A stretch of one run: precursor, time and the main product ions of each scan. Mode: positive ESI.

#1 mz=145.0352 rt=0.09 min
122.0192:100 84.9598:29 121.9661:11 97.0074:8 102.9703:5

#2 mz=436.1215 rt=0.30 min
436.1219:100 114.0657:6 317.0818:6 84.0810:5 145.8159:4 185.9132:4 159.9629:4 238.0472:4

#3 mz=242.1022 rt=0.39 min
224.0908:100 242.0999:73 124.0393:23 101.0597:20 162.0916:16 84.0810:13 206.0820:13 55.0549:10 196.1093:8 164.0714:7 126.0553:7 134.0967:7 225.0955:6 114.0665:6

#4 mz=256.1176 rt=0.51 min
256.1156:100 210.1120:37 84.0808:11 156.0651:9 140.0697:8 138.0555:7 198.1129:7 126.0551:7 244.1496:5 55.0548:5

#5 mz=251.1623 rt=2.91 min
251.1620:100 150.1279:25 151.1307:8 149.0734:7 101.0595:7

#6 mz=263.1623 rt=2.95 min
263.1620:100 240.0623:12 70.0657:9 108.9423:7 54.9596:5

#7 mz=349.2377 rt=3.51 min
349.2396:100 147.1171:14 105.0699:13 313.2153:12 133.1014:12 95.0859:11 295.2063:11 230.1541:10 145.1017:10 149.0964:9 248.1658:8 79.0547:7 55.0548:7 171.1180:7

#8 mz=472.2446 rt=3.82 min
180.1021:100 347.1604:29 303.1699:14 168.0657:5 181.1051:5

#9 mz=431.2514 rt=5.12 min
413.2652:100 413.2266:22 395.2262:6 107.0853:6 411.2395:6 349.0656:5 254.7640:4 383.9440:4 121.1007:4

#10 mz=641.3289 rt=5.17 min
224.0659:100 337.1497:70 212.0655:38 315.1679:17 349.1508:9 225.0693:6

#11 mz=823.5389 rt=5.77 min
449.2567:100 431.2445:64 413.2353:39 467.2682:9 450.2629:7 432.2469:6 782.9828:5 601.6764:5 649.3334:5

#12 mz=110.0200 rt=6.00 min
87.0041:100 96.0093:12 67.0546:11 77.9989:7 72.9375:5

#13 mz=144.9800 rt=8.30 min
121.9661:100 62.9295:20 103.9555:12

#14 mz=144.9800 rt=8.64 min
121.9661:100 62.9294:20 103.9555:12

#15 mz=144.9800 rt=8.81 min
121.9661:100 62.9294:20 103.9555:12

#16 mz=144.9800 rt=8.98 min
121.9661:100 62.9294:20 103.9555:11

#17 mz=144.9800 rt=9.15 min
121.9661:100 62.9295:20 103.9555:12

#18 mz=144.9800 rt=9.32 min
121.9661:100 62.9294:19 103.9555:13

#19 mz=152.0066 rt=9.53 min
88.0043:100 97.0093:71 72.0692:16 57.9643:14

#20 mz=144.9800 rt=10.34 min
121.9661:100 62.9294:20 103.9554:11 144.9819:4

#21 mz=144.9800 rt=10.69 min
121.9661:100 62.9294:17 103.9555:13

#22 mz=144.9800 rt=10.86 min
121.9661:100 62.9294:20 103.9556:10

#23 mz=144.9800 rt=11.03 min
121.9661:100 62.9294:21 103.9556:11

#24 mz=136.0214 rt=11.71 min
136.0215:100 109.0760:4

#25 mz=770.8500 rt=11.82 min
226.9514:100 158.9640:68 90.9766:54 362.9268:20

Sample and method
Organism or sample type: Rattus
Instrument: Q Exactive
Preparation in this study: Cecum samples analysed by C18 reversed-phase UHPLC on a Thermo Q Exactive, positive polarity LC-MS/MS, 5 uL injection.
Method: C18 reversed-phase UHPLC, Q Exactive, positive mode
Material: cecum
Dataset: SEED - Rat Cecum
